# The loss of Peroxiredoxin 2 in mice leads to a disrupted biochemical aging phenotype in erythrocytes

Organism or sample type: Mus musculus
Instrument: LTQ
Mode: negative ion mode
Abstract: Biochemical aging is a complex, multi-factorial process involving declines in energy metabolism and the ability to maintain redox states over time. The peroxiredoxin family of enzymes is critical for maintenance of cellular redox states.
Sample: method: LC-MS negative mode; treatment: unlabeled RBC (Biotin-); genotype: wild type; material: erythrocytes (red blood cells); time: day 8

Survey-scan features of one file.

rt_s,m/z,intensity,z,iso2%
317,325.9,3.2e4,-,-
317,329.3,2.9e4,-,-
317,232.9,2.8e4,-,-
317,794.2,2.5e4,-,-
317,274.0,2.2e4,-,-
317,187.1,2.0e4,-,-
317,597.7,1.9e4,-,-
317,378.0,1.9e4,-,-
317,365.3,1.8e4,-,-
317,374.6,1.7e4,-,-
318,426.2,2.2e5,-,-
318,310.4,8.1e4,-,-
318,343.2,1.9e4,-,-
318,338.8,2.0e5,1,12
318,277.3,2.0e5,1,-
318,299.3,1.4e5,-,-
318,446.5,7.2e4,-,-
318,338.2,7.0e4,-,-
318,460.6,3.3e4,-,-
318,359.2,5.4e4,-,-
318,399.1,4.8e4,-,-
318,267.2,2.9e4,-,-
318,360.3,2.4e4,-,-
318,275.2,2.3e4,-,-
318,547.5,1.8e4,-,-
319,409.4,6.8e4,1,15
319,383.1,4.3e4,-,-
319,311.3,2.5e5,1,11
319,385.2,1.5e5,1,19
319,372.8,8.5e4,-,-
319,106.6,7.1e4,-,-
319,384.4,3.8e4,-,-
319,233.3,2.0e4,1,-
319,457.2,2.0e4,-,-
320,324.3,4.2e4,-,-
320,372.3,3.3e4,-,-
320,239.3,2.7e4,-,-
320,421.3,7.8e4,1,24
320,321.3,3.9e4,1,-
321,254.4,1.2e7,1,2
321,253.5,4.7e6,-,-
321,252.5,8.2e5,-,-
321,509.3,4.5e5,1,7
321,508.4,2.5e5,-,-
321,251.5,1.6e5,-,-
321,300.2,1.5e5,-,-
321,299.3,7.5e4,-,-
321,250.5,5.4e4,-,-
321,506.2,4.2e4,-,-
321,352.2,3.6e4,-,-
321,467.4,3.3e4,-,-
321,459.4,2.3e4,-,-
321,298.4,2.2e4,-,-
321,468.3,2.2e4,-,-
321,314.3,1.7e4,-,-
321,291.3,1.7e5,1,-
321,352.8,1.2e5,1,13
321,482.1,7.6e4,1,-
321,507.3,5.8e4,-,-
321,481.2,3.9e4,-,-
321,227.3,1.8e6,1,2
321,273.0,3.5e4,-,-
321,106.1,3.4e4,-,-
321,217.2,1.7e4,-,-
322,277.3,2.7e5,1,-
322,301.3,2.4e5,1,-
322,248.4,2.0e4,-,-
322,355.1,1.8e4,-,-
323,325.2,3.6e5,1,-
323,386.8,7.9e4,1,18
323,425.3,1.7e4,-,-
323,568.2,1.1e5,1,-
323,293.3,5.5e4,-,-
323,544.2,2.5e5,1,6
323,386.1,2.2e4,-,-
323,453.4,2.0e4,-,-
324,253.3,5.9e5,-,-
324,619.3,7.3e4,1,-
324,489.4,2.8e4,1,-
324,555.5,2.1e4,1,-
324,305.3,1.7e5,1,12
324,366.7,6.0e4,-,-
324,531.3,3.6e4,1,-
324,271.4,3.2e4,-,-
324,429.3,1.7e4,-,-
324,270.4,4.6e4,-,-
324,398.6,2.2e4,-,-
325,241.3,7.5e5,1,4
325,808.4,7.7e4,1,22
325,389.3,1.9e4,-,-
325,481.3,4.7e5,1,7
325,327.3,4.3e5,1,-
325,343.2,5.2e4,-,-
325,344.2,2.1e4,-,-
325,303.3,1.9e6,1,-
325,339.3,2.3e5,1,10
325,830.4,2.2e5,1,-
325,348.7,6.1e4,-,-
325,349.3,3.6e4,1,-
325,400.9,3.2e4,-,-
